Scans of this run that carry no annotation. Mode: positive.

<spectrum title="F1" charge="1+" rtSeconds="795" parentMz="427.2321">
<mzs>111.023 129.010 141.161 171.133 269.114 285.245 286.235 287.170 297.222 315.229 345.041 366.196 367.176 385.397 392.196 409.283</mzs>
<intensities>61 161 41 26 1000 28 246 229 20 21 35 22 103 30 22 160</intensities>
</spectrum>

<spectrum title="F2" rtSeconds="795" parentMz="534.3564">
<mzs>133.085 134.089 184.072 195.001 320.114 375.170 376.173 377.176 405.237 431.228 432.235 433.238 488.297 489.300 534.357</mzs>
<intensities>48 24 116 26 22 113 426 600 29 35 463 1000 118 722 294</intensities>
</spectrum>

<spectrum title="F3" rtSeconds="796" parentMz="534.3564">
<mzs>432.206 433.199 473.343 488.363 489.268 489.977 516.319 517.324</mzs>
<intensities>84 204 86 151 1000 42 44 199</intensities>
</spectrum>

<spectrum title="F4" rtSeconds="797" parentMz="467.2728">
<mzs>104.106 184.072 391.224 450.295</mzs>
<intensities>402 1000 28 309</intensities>
</spectrum>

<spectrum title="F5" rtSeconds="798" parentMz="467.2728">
<mzs>104.090 184.031 450.298</mzs>
<intensities>117 249 1000</intensities>
</spectrum>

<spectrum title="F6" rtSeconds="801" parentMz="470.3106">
<mzs>104.056 105.117 183.991 185.059 185.985 407.335 411.140 425.306 450.207 452.273 453.147</mzs>
<intensities>106 45 179 85 61 39 186 32 41 1000 54</intensities>
</spectrum>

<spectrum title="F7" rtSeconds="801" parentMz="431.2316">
<mzs>98.984 146.981 208.952 210.948 285.241 318.919 319.107 320.917 343.011 361.024 373.187 375.169 388.212 415.235 416.239</mzs>
<intensities>1000 84 364 178 63 34 141 74 30 73 31 471 88 60 424</intensities>
</spectrum>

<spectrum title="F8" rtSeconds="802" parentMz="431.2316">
<mzs>208.932 318.885 320.867 342.938 375.140 387.106 388.153 413.193 415.247 416.260</mzs>
<intensities>25 96 163 38 1000 21 40 37 22 124</intensities>
</spectrum>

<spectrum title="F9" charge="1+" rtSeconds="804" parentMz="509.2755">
<mzs>111.109 195.053 196.947 227.279 243.042 254.188 291.216 293.321 312.215 354.201 356.352 361.300 367.261 374.206 384.707 395.091 416.119 418.094 421.413 427.117 430.461 435.222 436.215 449.344 451.926 453.301 454.252 464.535 465.232 465.976 467.130 468.200 472.756 482.773 491.299 492.208</mzs>
<intensities>64 72 79 45 32 36 37 69 32 42 48 33 54 34 43 58 37 38 75 107 38 149 70 489 72 1000 360 312 86 74 101 137 72 36 818 201</intensities>
</spectrum>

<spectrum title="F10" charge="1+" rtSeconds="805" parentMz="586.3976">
<mzs>177.196 262.133 313.299 327.189 335.239 366.931 379.018 387.280 410.984 452.103 469.320 481.343 483.234 487.328 488.291 491.446 523.541 526.225 527.032 530.263 532.219 534.703 536.159 537.058 541.720 542.950 547.224 549.847 550.487 559.740 564.911 568.280 569.330 570.824 577.572 582.223</mzs>
<intensities>85 74 118 99 73 81 135 67 146 97 154 119 110 510 74 111 142 471 199 117 314 85 583 99 86 68 94 92 86 152 149 314 1000 161 135 75</intensities>
</spectrum>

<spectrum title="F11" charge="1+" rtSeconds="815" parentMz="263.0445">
<mzs>101.051 129.093 137.118 140.123 147.163 150.179 151.039 161.171 163.154 164.930 166.141 175.059 176.181 179.133 180.204 187.137 189.181 191.145 193.202 201.184 203.059 204.125 205.128 207.049 209.126 217.073 219.160 220.057 221.041 221.974 227.142 235.207 236.243 237.096 245.188 246.108</mzs>
<intensities>29 35 49 40 81 38 81 78 220 78 45 48 33 39 41 72 259 114 49 39 361 48 93 178 49 79 92 62 140 155 79 90 35 40 1000 29</intensities>
</spectrum>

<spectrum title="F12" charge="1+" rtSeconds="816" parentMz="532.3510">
<mzs>431.177 487.197 487.829 515.301</mzs>
<intensities>240 1000 46 218</intensities>
</spectrum>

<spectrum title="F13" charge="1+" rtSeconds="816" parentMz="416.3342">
<mzs>85.113 103.045 123.024 144.987 157.095 177.110 219.155 227.205 237.174 238.014 241.113 255.133 269.138 283.196 339.199 340.218 353.392 357.164 358.200 371.203 398.302 399.150</mzs>
<intensities>38 36 23 421 30 24 197 23 307 24 53 178 86 31 724 54 29 1000 75 66 115 66</intensities>
</spectrum>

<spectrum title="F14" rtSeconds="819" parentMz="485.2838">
<mzs>91.889 104.107 184.072 199.992 220.745 253.810</mzs>
<intensities>233 502 1000 283 242 282</intensities>
</spectrum>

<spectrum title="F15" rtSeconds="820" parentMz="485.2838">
<mzs>171.108 211.259 237.294 238.946 247.066 277.124 284.315 321.280 325.362 343.024 347.292 387.317 392.898 398.268 408.897 409.837 412.285 415.229 422.306 423.363 425.272 426.427 427.438 429.149 430.037 434.145 440.659 449.242 450.310 455.264 458.213 465.395 467.234 468.453 475.708 476.965</mzs>
<intensities>63 63 88 44 81 54 44 92 44 80 171 129 147 54 61 68 71 106 96 64 312 162 69 271 127 122 240 83 53 152 148 60 1000 462 205 67</intensities>
</spectrum>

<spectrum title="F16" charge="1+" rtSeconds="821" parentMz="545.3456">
<mzs>195.011 238.857 247.971 271.244 275.067 279.117 284.325 307.033 308.195 349.968 351.227 366.208 371.390 386.243 398.189 401.934 442.112 443.108 445.053 464.308 471.219 472.313 483.074 484.099 488.250 490.271 493.843 498.262 500.545 501.772 509.333 515.324 516.268 527.286 528.256 536.792</mzs>
<intensities>73 138 37 48 61 35 54 58 90 40 73 51 39 132 56 92 57 43 75 102 1000 661 57 150 90 222 103 74 181 67 80 96 84 410 177 94</intensities>
</spectrum>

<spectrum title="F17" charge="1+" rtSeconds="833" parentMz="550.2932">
<mzs>220.985 239.165 295.008 322.020 358.269 369.087 378.129 390.117 409.176 421.382 433.307 434.299 443.255 451.165 458.236 469.015 473.569 477.129 487.806 488.784 490.288 491.435 492.557 494.196 505.361 506.075 507.181 514.477 515.375 518.447 520.453 528.159 532.179 533.129 534.061 541.699</mzs>
<intensities>279 49 61 110 65 284 58 70 56 47 42 59 228 41 45 65 116 239 128 132 775 203 41 58 76 51 182 101 74 46 112 189 477 1000 51 47</intensities>
</spectrum>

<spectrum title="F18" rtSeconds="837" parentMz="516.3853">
<mzs>277.132 359.144 453.213 457.198 458.190 460.231 471.285 472.279 499.221</mzs>
<intensities>33 227 26 1000 204 42 909 71 36</intensities>
</spectrum>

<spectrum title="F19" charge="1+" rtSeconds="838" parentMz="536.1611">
<mzs>149.044 167.054 184.072 221.083 223.062 225.041 239.093 281.049 299.060 326.963 341.016 344.974 355.069 359.026 415.034</mzs>
<intensities>471 162 25 90 78 48 52 496 1000 24 66 271 29 147 285</intensities>
</spectrum>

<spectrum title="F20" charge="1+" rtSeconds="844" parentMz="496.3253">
<mzs>104.106 124.999 184.072 185.075 186.076</mzs>
<intensities>107 57 1000 261 219</intensities>
</spectrum>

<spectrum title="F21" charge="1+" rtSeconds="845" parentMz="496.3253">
<mzs>184.028 185.032 186.013 451.428 476.391 478.348 479.302</mzs>
<intensities>591 246 174 54 21 1000 158</intensities>
</spectrum>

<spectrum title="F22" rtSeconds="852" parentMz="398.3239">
<mzs>84.989 156.949 163.060 198.957 219.087 220.165 227.147 237.115 241.140 255.089 269.118 283.161 297.187 299.125 339.205 340.125 380.280 381.192</mzs>
<intensities>129 46 23 31 114 21 32 217 38 140 78 118 46 153 1000 118 44 37</intensities>
</spectrum>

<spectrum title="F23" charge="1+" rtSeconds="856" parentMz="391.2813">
<mzs>113.080 148.937 166.936 237.199 260.179 261.071 279.160 279.983 332.202 347.117 373.220 382.345</mzs>
<intensities>460 971 198 21 25 258 1000 31 31 21 170 21</intensities>
</spectrum>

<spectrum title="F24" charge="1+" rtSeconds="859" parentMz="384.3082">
<mzs>103.105 111.071 134.941 161.153 163.058 174.078 175.069 179.087 206.120 209.101 227.078 228.071 241.185 247.284 248.243 262.795 269.098 271.058 272.092 272.918 288.268 296.229 310.060 313.317 314.012 321.207 323.225 326.266 337.272 339.252 339.869 341.183 342.788 366.308 367.310</mzs>
<intensities>375 37 36 26 42 21 288 24 24 25 1000 43 29 48 66 38 20 428 644 43 23 78 22 169 26 100 20 90 299 735 67 39 23 546 509</intensities>
</spectrum>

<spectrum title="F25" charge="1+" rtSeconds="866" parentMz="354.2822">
<mzs>103.013 175.050 266.900 309.283 336.250 337.198</mzs>
<intensities>1000 684 26 33 94 355</intensities>
</spectrum>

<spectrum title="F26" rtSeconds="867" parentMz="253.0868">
<mzs>109.052 111.131 135.092 138.065 139.058 151.156 152.038 154.131 156.166 168.978 178.113 181.040 183.125 193.106 194.139 195.080 196.114 197.930 207.197 210.182 211.061 221.185 235.147 236.244 244.068</mzs>
<intensities>25 27 22 246 58 28 21 44 35 46 107 32 49 68 66 102 666 22 23 39 232 35 1000 333 39</intensities>
</spectrum>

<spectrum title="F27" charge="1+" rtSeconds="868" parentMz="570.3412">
<mzs>104.106 124.999 184.072 185.075 186.076 552.332</mzs>
<intensities>26 27 1000 353 203 22</intensities>
</spectrum>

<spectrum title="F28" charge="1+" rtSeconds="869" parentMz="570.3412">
<mzs>184.001 185.010 185.990 525.310 550.422 552.310 553.436</mzs>
<intensities>682 252 153 22 31 1000 79</intensities>
</spectrum>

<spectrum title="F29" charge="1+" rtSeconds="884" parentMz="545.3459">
<mzs>184.061 185.080 284.315 285.355 286.024 300.344 302.251 307.096 328.845 412.398 417.276 424.466 426.389 429.283 433.405 436.273 440.412 448.536 455.448 458.948 471.077 482.319 485.170 493.480 500.666 501.383 502.682 508.312 509.560 513.377 515.331 516.857 527.336 528.237 533.310 535.700</mzs>
<intensities>916 250 60 153 23 24 22 31 31 27 39 36 74 27 24 26 38 75 27 63 21 33 135 27 115 34 153 23 40 38 33 32 1000 143 53 21</intensities>
</spectrum>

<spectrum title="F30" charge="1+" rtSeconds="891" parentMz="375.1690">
<mzs>263.045 319.107 375.170</mzs>
<intensities>733 1000 388</intensities>
</spectrum>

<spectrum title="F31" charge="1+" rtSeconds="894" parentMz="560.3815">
<mzs>136.123 184.083 261.147 292.289 343.392 370.423 371.406 450.395 470.050 471.297 473.413 476.968 479.297 485.137 487.342 493.304 495.514 497.306 500.503 501.384 502.123 503.554 504.345 508.352 509.301 515.509 516.730 525.480 530.563 537.983 538.893 542.394 543.364 545.518 550.891 551.554</mzs>
<intensities>53 718 76 45 44 44 111 51 58 56 51 52 90 45 228 87 65 188 173 54 66 122 97 142 84 308 153 85 149 222 119 1000 344 74 244 132</intensities>
</spectrum>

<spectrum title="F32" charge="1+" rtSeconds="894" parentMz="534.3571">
<mzs>432.218 433.205 475.202 488.283 489.255 489.945</mzs>
<intensities>89 171 29 156 1000 45</intensities>
</spectrum>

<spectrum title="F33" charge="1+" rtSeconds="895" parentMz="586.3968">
<mzs>184.036 201.974 262.282 264.140 265.218 422.367 431.275 440.453 481.218 485.133 487.336 499.780 508.848 512.323 513.208 514.192 519.358 520.069 523.508 525.263 526.268 527.217 530.258 531.230 535.103 540.582 541.614 546.320 551.566 554.769 556.232 563.975 565.176 568.327 569.468 576.886</mzs>
<intensities>132 55 70 60 53 56 48 60 63 54 960 164 50 894 110 71 267 87 71 190 713 185 726 95 294 114 52 55 73 49 87 84 60 831 1000 172</intensities>
</spectrum>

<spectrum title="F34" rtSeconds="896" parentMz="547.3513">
<mzs>104.106 124.999 133.086 179.047 184.072 185.076 186.076 187.080 379.203 421.811 485.330 492.891</mzs>
<intensities>66 35 30 30 1000 505 533 115 25 22 21 23</intensities>
</spectrum>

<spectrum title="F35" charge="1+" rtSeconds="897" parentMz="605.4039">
<mzs>265.260 267.274 367.192 531.379 532.408 545.312 546.327 547.330 587.287 588.286</mzs>
<intensities>26 20 33 26 46 24 161 1000 35 58</intensities>
</spectrum>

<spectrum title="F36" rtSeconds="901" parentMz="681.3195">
<mzs>195.008 342.899 539.341 541.462 578.223 579.195 593.268 600.716 607.241 608.319 609.286 619.620 621.298 622.101 629.737 630.834 636.734 638.256 651.312 663.357 664.468</mzs>
<intensities>1000 22 27 37 118 125 22 21 36 21 23 33 48 21 57 23 43 33 28 92 251</intensities>
</spectrum>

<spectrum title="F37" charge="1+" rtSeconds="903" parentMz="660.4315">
<mzs>156.077 157.048 174.101 185.091 221.176 279.096 391.434 404.030 416.278 431.250 515.185 518.472 539.282 540.264 542.500 545.344 554.104 557.241 558.202 586.316 597.796 599.087 600.497 601.456 603.501 608.829 616.058 617.118 620.618 630.385 633.196 638.866 642.403 643.592 644.535 652.333</mzs>
<intensities>481 94 1000 101 109 160 120 122 143 95 144 106 182 143 587 116 222 494 172 560 310 166 282 318 171 383 197 166 94 176 129 138 778 492 99 156</intensities>
</spectrum>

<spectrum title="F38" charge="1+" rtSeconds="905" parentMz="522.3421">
<mzs>104.107 124.999 184.072 185.076 186.076 504.332</mzs>
<intensities>33 22 1000 370 258 30</intensities>
</spectrum>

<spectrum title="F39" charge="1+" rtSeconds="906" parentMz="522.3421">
<mzs>184.025 185.020 186.022 502.366 504.369</mzs>
<intensities>749 324 218 42 1000</intensities>
</spectrum>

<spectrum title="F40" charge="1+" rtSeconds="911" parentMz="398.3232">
<mzs>85.070 149.172 157.056 163.189 181.139 213.146 219.160 227.057 237.186 241.173 255.104 269.147 283.224 297.193 339.243 340.198 398.328</mzs>
<intensities>126 23 52 25 20 20 136 32 257 74 134 129 140 38 1000 94 669</intensities>
</spectrum>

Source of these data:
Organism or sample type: Mus musculus
Method: LC-MS/MS lipidomics, HSS T3 column, Velos Orbitrap, positive mode
Material: lung
Strain: C57BL/6J
Dataset: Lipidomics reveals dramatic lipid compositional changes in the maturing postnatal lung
